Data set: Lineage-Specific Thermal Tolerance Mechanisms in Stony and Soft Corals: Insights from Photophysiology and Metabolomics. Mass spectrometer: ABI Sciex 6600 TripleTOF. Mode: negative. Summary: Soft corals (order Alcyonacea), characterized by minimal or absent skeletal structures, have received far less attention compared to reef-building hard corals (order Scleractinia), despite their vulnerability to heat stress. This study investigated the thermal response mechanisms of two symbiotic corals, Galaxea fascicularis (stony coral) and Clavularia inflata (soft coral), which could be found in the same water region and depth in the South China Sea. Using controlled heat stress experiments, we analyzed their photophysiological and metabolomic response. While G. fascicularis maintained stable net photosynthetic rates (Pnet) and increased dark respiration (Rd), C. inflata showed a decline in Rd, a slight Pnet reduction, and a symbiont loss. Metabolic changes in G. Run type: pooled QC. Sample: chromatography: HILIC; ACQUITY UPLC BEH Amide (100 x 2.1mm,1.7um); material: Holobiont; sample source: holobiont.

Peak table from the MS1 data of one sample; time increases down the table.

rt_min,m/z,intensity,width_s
1.97,265.083,9.4e5,44
1.98,694.221,1.3e7,6
1.98,89.024,9.5e6,13
1.98,891.293,8.3e6,6
1.98,265.057,4.3e6,9
1.98,610.408,4.3e6,10
1.98,768.600,3.4e6,7
1.98,259.061,3.0e6,11
1.98,181.042,2.5e6,7
1.98,249.081,2.3e6,8
1.98,637.429,2.3e6,9
1.98,234.062,2.1e6,10
1.98,331.192,2.1e6,9
1.98,137.999,1.6e6,6
1.98,341.902,1.4e6,18
1.98,538.267,1.1e6,7
1.99,351.218,1.1e7,7
1.99,125.024,6.0e6,14
1.99,83.014,5.8e6,14
1.99,355.115,4.9e6,7
1.99,347.186,3.7e6,14
1.99,540.283,2.6e6,13
1.99,97.948,2.0e6,7
1.99,211.098,2.0e6,5
1.99,594.341,1.5e6,14
1.99,633.215,1.4e6,4
1.99,526.168,1.3e6,8
1.99,205.025,1.3e6,34
1.99,81.035,1.3e6,12
1.99,99.045,1.2e6,11
1.99,381.265,1.1e6,4
2.00,79.957,8.4e6,8
2.00,284.045,7.3e6,11
2.00,119.976,6.7e6,14
2.00,325.202,3.4e6,8
2.00,323.099,3.3e6,10
2.00,115.040,3.1e6,18
2.00,263.031,2.2e6,58
2.00,193.000,1.5e6,71
2.00,118.927,1.2e6,18
